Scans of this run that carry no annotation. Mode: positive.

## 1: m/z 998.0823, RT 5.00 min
{"mass": [101.0694, 136.0750, 211.1445, 230.1130, 231.1704, 249.1591, 258.1091, 277.1551, 292.1279, 310.2146, 405.2133, 406.2159, 421.1726, 441.3088, 449.1682, 506.2609, 534.2557, 535.2577, 730.3802, 730.9527, 731.4529, 731.9545, 843.4586, 882.4958, 882.9955, 939.0336, 939.5366, 998.0776],
 "h": [14, 22, 12, 12, 19, 35, 44, 26, 20, 10, 62, 18, 15, 40, 9, 13, 63, 21, 16, 26, 17, 9, 19, 15, 12, 12, 10, 100]}

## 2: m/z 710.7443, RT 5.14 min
{"mass": [86.0964, 136.0743, 137.0792, 169.1311, 181.0979, 183.1496, 197.1292, 199.1795, 200.1832, 211.1461, 227.1771, 230.1143, 231.1701, 249.1581, 258.1072, 292.1283, 324.2263, 390.2403, 421.1750, 563.9752, 564.3010, 647.3381],
 "h": [49, 100, 11, 18, 15, 15, 15, 97, 15, 13, 70, 11, 44, 15, 11, 30, 12, 14, 25, 11, 10, 11]}

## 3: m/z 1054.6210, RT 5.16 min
{"mass": [136.0747, 181.0977, 199.1818, 227.1756, 231.1720, 258.1101, 292.1286, 324.2277, 390.2378, 405.2148, 407.2680, 421.1699, 422.1744, 441.3089, 442.3065, 490.3006, 518.2985, 519.2994, 534.2576, 619.3470, 647.3416, 648.3451, 730.9451, 742.4565, 843.4633, 939.0445, 956.5476, 1054.6226],
 "h": [31, 12, 25, 43, 12, 28, 53, 11, 24, 11, 17, 38, 11, 46, 11, 10, 34, 10, 19, 13, 84, 24, 11, 11, 14, 10, 16, 100]}

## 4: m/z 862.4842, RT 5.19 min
{"mass": [70.0661, 86.0955, 169.1331, 170.1383, 183.1522, 197.1284, 211.1452, 217.1347, 231.1690, 310.2151, 324.2293, 338.1334, 409.2076, 437.2058, 438.2026, 441.3101, 550.2891, 551.2869, 607.3031, 630.8474, 711.3912, 735.9111, 741.9375, 742.4418, 792.4540, 812.9446, 813.4469, 862.4821],
 "h": [3, 3, 8, 3, 5, 2, 5, 2, 7, 3, 6, 8, 8, 17, 4, 7, 4, 2, 4, 2, 3, 4, 3, 5, 2, 4, 3, 100]}

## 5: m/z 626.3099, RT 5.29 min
{"mass": [131.0825, 133.1018, 139.0746, 162.0220, 179.0480, 233.0575, 308.0902, 309.0952, 477.9908, 478.9917, 540.0024, 541.0084, 559.0251, 622.0261, 623.0320, 624.0350],
 "h": [2, 2, 6, 9, 23, 8, 13, 2, 2, 2, 3, 9, 4, 4, 100, 25]}

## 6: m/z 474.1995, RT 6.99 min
{"mass": [313.2728, 337.1872, 415.2297, 433.2354, 434.2330, 456.1869, 474.2004],
 "h": [12, 4, 3, 15, 4, 11, 100]}

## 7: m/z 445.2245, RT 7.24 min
{"mass": [89.0588, 121.0636, 133.0846, 147.0763, 165.0904, 166.0935, 177.1122, 202.9617, 209.1190, 220.9732, 233.1877, 234.1935, 277.2192, 278.2159, 315.1816],
 "h": [29, 53, 35, 30, 65, 21, 22, 85, 26, 100, 64, 20, 35, 17, 99]}

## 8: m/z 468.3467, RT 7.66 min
{"mass": [85.0989, 98.9850, 124.0157, 142.0260, 155.0081, 173.0272, 294.3154, 295.3198, 312.3279, 313.3313, 327.3283, 392.2968, 425.3029, 448.3195, 465.3037, 466.3339],
 "h": [2, 8, 3, 2, 9, 3, 100, 17, 16, 3, 4, 7, 4, 5, 5, 11]}

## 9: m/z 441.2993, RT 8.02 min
{"mass": [326.2374, 344.2551, 370.2225, 441.2988],
 "h": [6, 3, 6, 100]}

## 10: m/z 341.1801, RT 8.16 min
{"mass": [97.1010, 97.9671, 115.9795, 129.9937, 131.0926, 141.0222, 146.9964, 147.9984, 153.0248, 165.0123, 169.0540, 183.0342, 184.0433, 189.0439, 197.0859, 199.0642, 201.0435, 202.0494, 203.0578, 211.0582, 223.0689, 229.0699, 241.0749, 251.0972, 263.1015, 269.1081, 303.1277, 341.1796],
 "h": [1, 2, 3, 3, 2, 2, 3, 2, 1, 2, 2, 2, 2, 2, 3, 1, 4, 2, 2, 2, 3, 3, 7, 4, 2, 3, 2, 100]}

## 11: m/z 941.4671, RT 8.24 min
{"mass": [126.0534, 138.0547, 144.0661, 168.0665, 186.0767, 187.0796, 204.0876, 218.1025, 219.1049, 252.0631, 253.0648, 258.2220, 270.0751, 288.0843, 341.1789, 350.1484, 396.1121, 414.1180, 432.1298, 433.1312, 455.1497, 473.1514, 514.4643, 515.4660, 540.1920, 594.1797, 595.1885, 797.2487],
 "h": [16, 35, 34, 18, 100, 9, 21, 78, 11, 61, 7, 10, 29, 8, 4, 4, 6, 9, 57, 7, 5, 6, 11, 4, 6, 42, 8, 4]}

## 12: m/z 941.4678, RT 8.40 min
{"mass": [126.0308, 126.0545, 127.0401, 138.0547, 144.0646, 145.0695, 168.0645, 186.0763, 187.0805, 204.0880, 218.1028, 219.1048, 252.0644, 253.0662, 258.2187, 270.0751, 286.0676, 288.0867, 396.1106, 414.1136, 432.1287, 433.1320, 448.1261, 526.1818, 528.4837, 594.1790, 595.1860, 610.1721],
 "h": [6, 19, 5, 30, 38, 4, 17, 100, 12, 19, 72, 10, 43, 5, 4, 19, 4, 5, 4, 10, 51, 8, 5, 4, 5, 27, 9, 4]}

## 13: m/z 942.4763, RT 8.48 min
{"mass": [126.0331, 126.0546, 127.0380, 138.0547, 144.0654, 168.0662, 186.0763, 187.0795, 204.0866, 218.1028, 219.1059, 252.0636, 253.0684, 260.2379, 270.0741, 288.0845, 378.0974, 396.1076, 414.1174, 432.1281, 433.1329, 473.1572, 516.4802, 517.4836, 540.1924, 594.1810, 595.1847, 635.2087],
 "h": [5, 21, 4, 29, 41, 19, 100, 12, 19, 74, 8, 53, 5, 12, 25, 9, 4, 5, 10, 50, 9, 4, 11, 3, 5, 28, 7, 3]}

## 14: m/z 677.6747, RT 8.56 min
{"mass": [96.0439, 98.0609, 126.0333, 126.0541, 127.0384, 138.0546, 144.0661, 168.0651, 186.0763, 187.0777, 204.0874, 218.1019, 243.2133, 252.0648, 253.0676, 260.2362, 261.2377, 262.2535, 270.0743, 270.2761, 278.2485, 348.0847, 366.3368, 414.1224, 432.1313, 530.4949, 531.5004, 594.1793],
 "h": [8, 9, 20, 32, 7, 100, 88, 35, 84, 11, 45, 36, 8, 86, 11, 42, 9, 12, 41, 9, 13, 9, 7, 9, 29, 15, 9, 14]}

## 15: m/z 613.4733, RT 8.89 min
{"mass": [95.0858, 109.1005, 123.1162, 126.0336, 131.0809, 137.1314, 232.2071, 233.2093, 243.2125, 260.2378, 261.2388, 278.2446, 306.2794, 307.2864, 334.3122, 335.3165, 470.4373, 471.4418, 472.4453, 488.4495, 489.3722, 489.4518, 490.4583, 595.4498],
 "h": [6, 4, 3, 4, 3, 2, 8, 3, 2, 20, 4, 3, 12, 3, 8, 3, 64, 31, 8, 100, 3, 41, 5, 4]}

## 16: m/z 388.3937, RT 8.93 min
{"mass": [91.0534, 296.3309, 297.3359, 388.3957],
 "h": [18, 64, 9, 100]}

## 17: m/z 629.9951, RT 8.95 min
{"mass": [97.0276, 126.0313, 126.0544, 127.0386, 138.0545, 139.0567, 141.0164, 144.0654, 168.0651, 186.0768, 187.0772, 204.0863, 218.1024, 234.0534, 236.2390, 250.2528, 252.0634, 253.0687, 262.2535, 263.2578, 264.2687, 270.0744, 280.2650, 396.1083, 414.1143, 432.1299, 532.5124, 594.1783],
 "h": [7, 23, 36, 9, 86, 6, 8, 76, 37, 84, 13, 47, 22, 9, 9, 15, 100, 8, 77, 12, 18, 26, 10, 6, 10, 20, 8, 9]}

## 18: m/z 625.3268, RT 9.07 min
{"mass": [138.0552, 144.0661, 186.0767, 252.0639, 264.2690, 393.9711, 455.9885, 475.9953, 477.9922, 484.4512, 502.4628, 540.0060, 541.0116, 558.0199, 622.0307, 623.0340],
 "h": [3, 2, 3, 3, 3, 2, 3, 2, 5, 2, 4, 12, 2, 4, 100, 25]}

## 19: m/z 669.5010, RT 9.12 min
{"mass": [95.0851, 107.0832, 121.1034, 126.0319, 131.0801, 133.1034, 135.1212, 143.0871, 159.1191, 186.0766, 255.2116, 260.2373, 272.2382, 350.3071, 351.3148, 526.4612, 527.4683, 544.4744, 545.4805, 546.4824, 575.5007, 622.0352],
 "h": [4, 4, 4, 6, 4, 6, 5, 4, 5, 5, 9, 4, 24, 24, 6, 32, 12, 100, 47, 10, 8, 17]}

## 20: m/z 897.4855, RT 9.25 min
{"mass": [126.0541, 127.0382, 138.0547, 144.0658, 168.0663, 169.0679, 184.0733, 186.0764, 187.0807, 204.0872, 205.0903, 218.1028, 219.1070, 260.2385, 262.2535, 263.2559, 280.2647, 350.1449, 366.1388, 514.5018, 515.5031, 532.5107, 533.5137, 534.5202, 540.1926, 544.5114, 694.5660, 856.6213],
 "h": [24, 4, 31, 36, 27, 4, 4, 100, 9, 81, 6, 75, 8, 4, 74, 16, 12, 6, 11, 10, 6, 62, 21, 4, 6, 8, 8, 4]}

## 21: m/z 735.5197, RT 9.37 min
{"mass": [85.1000, 95.0856, 123.1148, 137.1311, 151.1481, 155.0118, 184.0738, 185.0747, 239.2357, 240.2435, 251.2355, 313.2805, 325.2786, 465.3931, 493.4261, 551.5020, 563.5065, 564.5089, 565.5130, 575.5027, 577.5235, 591.5302, 592.5411, 732.5116, 733.4924, 735.5306],
 "h": [3, 3, 3, 3, 3, 2, 100, 8, 6, 3, 4, 6, 8, 2, 2, 2, 92, 50, 10, 2, 4, 4, 2, 3, 5, 4]}

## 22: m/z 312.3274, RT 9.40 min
{"mass": [88.0751, 189.0549, 242.2888, 310.3062, 312.3279],
 "h": [12, 2, 2, 3, 100]}

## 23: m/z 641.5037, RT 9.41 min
{"mass": [81.0693, 95.0854, 109.1019, 123.1172, 126.0313, 131.0843, 138.0544, 145.0999, 179.1801, 231.2114, 242.2492, 257.2270, 258.2285, 260.2377, 274.2538, 275.2551, 320.2961, 321.2977, 334.3114, 498.4697, 499.4715, 500.4730, 516.4797, 517.4825, 518.4874, 623.4926],
 "h": [5, 5, 4, 5, 2, 2, 2, 3, 8, 2, 5, 10, 3, 3, 21, 4, 23, 4, 2, 52, 20, 4, 100, 40, 7, 4]}

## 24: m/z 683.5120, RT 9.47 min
{"mass": [81.0723, 93.0712, 95.0838, 96.0799, 107.0850, 135.1217, 143.0863, 145.1019, 157.1043, 159.1190, 177.1635, 184.0755, 255.2103, 257.2318, 272.2388, 274.2575, 362.3084, 364.3246, 522.4769, 528.4769, 540.4782, 541.4792, 546.4899, 558.4894, 559.4955, 560.4960, 680.4788, 681.4852],
 "h": [4, 8, 4, 4, 8, 3, 3, 7, 4, 4, 14, 8, 22, 5, 10, 4, 4, 5, 4, 4, 32, 18, 7, 100, 41, 6, 6, 5]}

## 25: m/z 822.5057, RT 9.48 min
{"mass": [146.9816, 184.0746, 204.0435, 252.0632, 270.0729, 333.2440, 423.3137, 424.3069, 461.2078, 487.2225, 513.4815, 514.4882, 530.4978, 531.5002, 532.4990, 533.5033, 617.4606, 618.4558, 619.4512, 639.4415, 640.4462, 641.4462, 685.4660, 763.4321, 764.4354, 765.4468, 819.5921, 822.5085],
 "h": [72, 99, 13, 7, 5, 7, 12, 5, 5, 5, 11, 5, 13, 47, 21, 5, 12, 11, 5, 100, 51, 11, 6, 71, 36, 6, 8, 82]}

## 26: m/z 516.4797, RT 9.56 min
{"mass": [81.0704, 95.0847, 109.1016, 121.1035, 123.1173, 124.1187, 145.0995, 165.1675, 195.1042, 243.2110, 256.2661, 260.2370, 280.2648, 292.2662, 332.2950, 334.3114, 335.3068, 498.4687, 499.4739, 500.4735, 516.4807],
 "h": [8, 17, 25, 8, 12, 6, 5, 7, 4, 6, 5, 10, 7, 8, 9, 29, 5, 100, 33, 9, 58]}

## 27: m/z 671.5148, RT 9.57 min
{"mass": [81.0700, 95.0855, 109.1010, 123.1169, 126.0314, 131.0856, 145.1012, 159.1171, 173.1331, 179.1796, 257.2273, 258.2308, 272.2587, 274.2540, 275.2572, 350.3069, 351.3096, 510.4693, 528.4797, 529.4831, 530.4863, 546.4903, 547.4937, 548.4963, 653.5041],
 "h": [5, 5, 4, 3, 4, 3, 3, 2, 2, 8, 23, 5, 2, 17, 4, 21, 6, 4, 40, 17, 3, 100, 43, 7, 3]}

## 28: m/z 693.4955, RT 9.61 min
{"mass": [109.1019, 130.0030, 148.0132, 258.2240, 299.2346, 393.3395, 514.4658, 549.4851, 550.4787, 568.4722, 569.4784, 570.4770, 586.4847, 587.4865, 588.4896, 676.4937, 690.4942, 691.3867, 691.4732, 693.4952],
 "h": [4, 9, 15, 3, 6, 3, 3, 5, 3, 62, 28, 4, 80, 25, 4, 2, 5, 3, 17, 100]}

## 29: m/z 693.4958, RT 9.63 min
{"mass": [130.0041, 148.0151, 163.1498, 258.2255, 276.2295, 299.2377, 549.4945, 550.4960, 555.4550, 568.4722, 569.4727, 570.4796, 586.4841, 587.4854, 588.4905, 599.4970, 676.4902, 690.4998, 691.4774, 693.4946],
 "h": [4, 19, 4, 7, 4, 4, 8, 4, 3, 72, 34, 9, 76, 23, 7, 4, 4, 8, 14, 100]}

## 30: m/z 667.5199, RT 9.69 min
{"mass": [81.0697, 95.0857, 109.1015, 123.1174, 126.0318, 145.1000, 159.1186, 173.1338, 179.1807, 257.2281, 260.2380, 272.2562, 274.2538, 275.2536, 350.3069, 351.3132, 510.4682, 524.4838, 525.4921, 528.4803, 529.4821, 542.4936, 543.4955, 546.4908, 547.4946, 653.5038],
 "h": [5, 5, 3, 3, 4, 4, 3, 2, 8, 22, 3, 2, 15, 2, 22, 2, 4, 8, 4, 37, 7, 15, 5, 100, 19, 3]}

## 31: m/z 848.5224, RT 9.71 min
{"mass": [86.0964, 146.9811, 164.9941, 184.0740, 185.0777, 186.0782, 461.2113, 487.2173, 643.4745, 644.4800, 665.4563, 666.4599, 667.4623, 668.4714, 789.4492, 790.4515, 791.4589, 792.4586, 845.5698, 846.0757, 846.5851, 848.5242],
 "h": [5, 54, 3, 27, 3, 3, 3, 3, 13, 6, 100, 55, 12, 3, 60, 34, 8, 2, 7, 5, 3, 85]}

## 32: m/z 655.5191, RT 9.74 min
{"mass": [81.0699, 95.0843, 109.1001, 123.1181, 145.1023, 179.1797, 193.1951, 256.2652, 257.2263, 262.2502, 271.2407, 274.2546, 288.2715, 289.2742, 320.2937, 334.3102, 335.3150, 512.4847, 513.4900, 514.4908, 516.4793, 528.4787, 530.4127, 530.4952, 531.4995, 532.5020, 534.4877, 637.5093],
 "h": [5, 5, 4, 4, 4, 7, 5, 4, 7, 3, 5, 11, 6, 4, 5, 10, 3, 56, 22, 3, 6, 3, 3, 100, 39, 8, 3, 4]}

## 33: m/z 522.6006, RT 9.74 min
{"mass": [270.3158, 520.5863, 522.6002],
 "h": [3, 1, 100]}

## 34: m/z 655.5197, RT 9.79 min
{"mass": [81.0700, 95.0854, 109.1010, 123.1170, 126.0314, 145.1015, 179.1802, 256.2649, 257.2274, 258.2303, 274.2540, 275.2569, 334.3120, 335.3153, 512.4849, 513.4883, 514.4917, 530.4954, 531.4987, 532.5022, 637.5091],
 "h": [5, 4, 3, 3, 2, 2, 9, 4, 12, 3, 20, 5, 23, 6, 53, 22, 4, 100, 42, 8, 4]}

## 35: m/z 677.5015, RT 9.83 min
{"mass": [130.0031, 148.0133, 184.0741, 185.0760, 530.4979, 552.4767, 553.4800, 554.4857, 570.4864, 571.4930, 572.4935, 675.4530, 677.5005],
 "h": [6, 31, 100, 5, 3, 47, 17, 3, 36, 17, 2, 3, 46]}

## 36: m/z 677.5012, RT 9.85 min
{"mass": [130.0018, 148.0138, 184.0736, 185.0770, 186.0788, 512.4869, 530.4948, 552.4765, 553.4830, 554.4838, 570.4887, 571.4924, 572.4904, 674.4456, 675.4472, 675.5432, 677.5008],
 "h": [4, 32, 100, 4, 2, 2, 3, 41, 15, 4, 36, 15, 2, 2, 3, 2, 47]}

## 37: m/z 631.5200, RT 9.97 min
{"mass": [107.0840, 121.1014, 126.0327, 135.1170, 233.2270, 236.2382, 250.2545, 251.2565, 256.2639, 280.2641, 281.2713, 294.2811, 488.3994, 488.4858, 489.4867, 490.4910, 506.4954, 507.4955, 508.5039, 613.5085, 614.5100],
 "h": [2, 2, 3, 4, 2, 15, 47, 12, 3, 16, 3, 4, 2, 79, 33, 6, 100, 36, 8, 6, 2]}

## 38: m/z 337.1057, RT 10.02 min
{"mass": [88.0758, 97.1022, 270.3191],
 "h": [100, 10, 9]}

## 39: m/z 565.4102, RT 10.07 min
{"mass": [81.0677, 183.0990, 265.1822, 282.2815, 283.2856, 287.1861, 299.3080, 300.2925, 309.1681, 310.1723, 310.3120, 383.3175, 405.3018, 455.3769, 475.3456, 477.3519, 478.3584, 562.3790, 563.3936, 563.5106, 565.4108],
 "h": [3, 5, 3, 10, 2, 5, 2, 8, 9, 2, 4, 12, 6, 7, 3, 9, 4, 3, 22, 2, 100]}

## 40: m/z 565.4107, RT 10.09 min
{"mass": [95.0875, 97.1006, 125.0958, 183.0996, 209.1187, 239.2359, 282.2770, 287.1890, 293.2051, 299.3156, 300.2900, 309.1664, 310.3130, 312.3260, 383.3218, 384.3139, 405.2982, 406.3120, 447.3127, 455.3762, 456.3730, 457.3754, 475.3446, 477.3546, 478.3580, 563.3901, 563.4951, 565.4092],
 "h": [2, 2, 4, 4, 2, 3, 10, 4, 2, 2, 4, 8, 3, 2, 8, 3, 6, 2, 2, 11, 2, 2, 2, 10, 2, 21, 2, 100]}

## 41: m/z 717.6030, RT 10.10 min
{"mass": [99.0843, 121.1022, 184.0736, 265.2514, 339.2879, 411.3471, 412.3538, 433.3293, 434.3233, 439.3780, 440.3860, 441.3823, 536.5086, 575.5015, 576.4615, 576.5048, 577.4631, 577.5173, 578.5228, 579.5337, 580.5406, 594.4750, 595.4720, 596.4788, 599.5025, 601.5156, 715.5009, 717.6019],
 "h": [3, 3, 16, 3, 3, 12, 6, 7, 3, 8, 4, 3, 9, 12, 3, 5, 3, 4, 4, 9, 4, 10, 11, 8, 3, 5, 3, 100]}

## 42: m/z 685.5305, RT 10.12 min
{"mass": [81.0708, 95.0854, 109.1018, 123.1166, 126.0307, 145.1022, 179.1795, 184.0727, 231.2110, 236.2388, 257.2266, 258.2296, 271.2434, 274.2540, 364.3221, 365.3252, 524.4844, 526.4970, 542.4955, 543.4987, 544.5078, 545.5164, 557.5165, 560.5057, 561.5092, 562.5142, 564.4611, 667.5261],
 "h": [6, 5, 5, 5, 4, 5, 8, 3, 3, 8, 22, 5, 3, 15, 21, 5, 3, 3, 41, 19, 9, 3, 4, 100, 44, 11, 4, 4]}

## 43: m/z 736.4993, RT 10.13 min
{"mass": [123.1152, 184.0740, 185.0760, 239.2365, 311.2592, 437.3645, 439.3838, 440.3889, 465.3873, 563.5066, 564.5104, 569.4637, 593.5009, 595.4742, 596.4824, 597.4903, 598.4933, 605.5488, 733.5226, 734.5235],
 "h": [2, 100, 5, 2, 3, 2, 6, 3, 2, 15, 7, 3, 3, 21, 7, 14, 3, 3, 13, 8]}

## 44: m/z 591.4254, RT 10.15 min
{"mass": [95.0852, 236.2375, 319.2261, 409.3275, 411.3459, 431.3157, 432.3219, 481.3824, 503.3648, 504.3799, 588.5178, 588.5626, 589.4080, 589.5244, 591.4239],
 "h": [5, 10, 6, 6, 4, 7, 4, 6, 10, 5, 5, 5, 32, 13, 100]}

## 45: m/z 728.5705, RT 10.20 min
{"mass": [97.1010, 135.1167, 184.0733, 185.0758, 259.2425, 260.2470, 272.2613, 273.2566, 276.2701, 277.2725, 294.2792, 310.2770, 338.3074, 350.3053, 368.3179, 369.3197, 518.4941, 530.4964, 531.4940, 532.5067, 533.5121, 548.5025, 549.5104, 584.4812, 585.4838, 603.5392, 710.5620, 711.5649],
 "h": [3, 3, 54, 3, 14, 4, 20, 3, 100, 26, 11, 4, 9, 5, 12, 4, 4, 25, 11, 7, 4, 14, 7, 10, 4, 3, 9, 4]}

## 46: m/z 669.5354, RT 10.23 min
{"mass": [95.0854, 109.0999, 123.1168, 145.1002, 193.1953, 245.2260, 256.2651, 257.2255, 271.2427, 272.2477, 274.2527, 280.2638, 288.2695, 289.2718, 334.3124, 335.3148, 348.3268, 386.3426, 526.5012, 527.5023, 528.5070, 530.4963, 544.4294, 544.5102, 545.5142, 546.5133, 651.5282, 666.5060],
 "h": [11, 5, 2, 4, 12, 2, 2, 2, 11, 2, 3, 4, 16, 4, 14, 4, 3, 2, 53, 26, 3, 2, 3, 100, 45, 10, 4, 4]}

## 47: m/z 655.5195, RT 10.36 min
{"mass": [81.0695, 95.0864, 109.0996, 123.1178, 126.0301, 131.0853, 145.1028, 159.1205, 179.1797, 257.2264, 258.2251, 260.2374, 274.2542, 275.2557, 334.3129, 335.3159, 348.3314, 355.2847, 360.3339, 383.3162, 512.4861, 513.4879, 514.4904, 530.4956, 531.4971, 532.5041, 637.5057, 653.5021],
 "h": [4, 7, 8, 8, 3, 4, 3, 3, 9, 12, 3, 10, 14, 3, 18, 8, 3, 4, 2, 3, 56, 20, 6, 100, 42, 12, 5, 3]}

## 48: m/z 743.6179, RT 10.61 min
{"mass": [95.0869, 184.0739, 239.2361, 240.2398, 283.2820, 313.2766, 314.2783, 315.2825, 329.2650, 330.2714, 360.2609, 437.3629, 438.3663, 439.3781, 459.3454, 461.3623, 597.4905, 598.4938, 599.4291, 599.4955, 600.4999, 601.5052, 605.5458, 606.5556, 607.5093, 740.5160, 741.5301, 743.6166],
 "h": [3, 26, 4, 4, 3, 15, 18, 12, 3, 3, 3, 4, 3, 5, 3, 3, 11, 27, 6, 100, 19, 4, 3, 3, 20, 3, 3, 50]}

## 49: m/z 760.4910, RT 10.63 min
{"mass": [95.0844, 119.0846, 120.9666, 121.1004, 131.0851, 135.1189, 145.1010, 164.0072, 184.0735, 201.1653, 265.2542, 328.2638, 339.2904, 340.2917, 597.4896, 619.4712, 620.4744, 623.5053, 624.5085, 717.4515, 760.4890],
 "h": [4, 2, 3, 2, 3, 2, 2, 6, 33, 3, 5, 5, 28, 4, 2, 7, 4, 100, 28, 3, 5]}

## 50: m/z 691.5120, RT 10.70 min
{"mass": [148.0129, 184.0741, 291.1892, 309.2038, 310.2082, 335.2190, 337.2368, 355.2801, 383.3266, 409.3395, 435.2727, 437.2899, 461.2773, 463.3072, 547.4742, 566.4927, 575.4258, 584.5090, 601.4500, 602.4467, 603.4625, 604.4649, 605.4789, 673.5029, 688.4907, 689.2866, 689.4972, 691.5132],
 "h": [2, 5, 2, 8, 2, 2, 6, 2, 3, 2, 5, 1, 2, 2, 2, 3, 2, 2, 3, 1, 5, 2, 2, 1, 4, 2, 38, 100]}

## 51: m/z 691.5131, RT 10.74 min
{"mass": [148.0150, 184.0765, 251.1952, 307.1926, 309.2049, 310.2112, 313.2725, 335.2206, 337.2367, 355.2849, 383.3200, 435.2711, 436.2729, 463.2978, 547.4777, 566.4910, 567.4899, 584.5083, 585.4892, 601.4470, 603.4588, 604.4438, 604.4756, 605.4597, 688.4976, 689.4990, 691.5140],
 "h": [3, 1, 1, 1, 12, 2, 1, 2, 2, 1, 2, 6, 2, 1, 1, 2, 1, 3, 1, 1, 5, 1, 2, 1, 2, 13, 100]}

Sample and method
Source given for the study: food metagenome
MS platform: maXis
Method: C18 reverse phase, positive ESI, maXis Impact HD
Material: food
Extract: ethanol-water
Project: GFOP - Food - Plate1-26;28
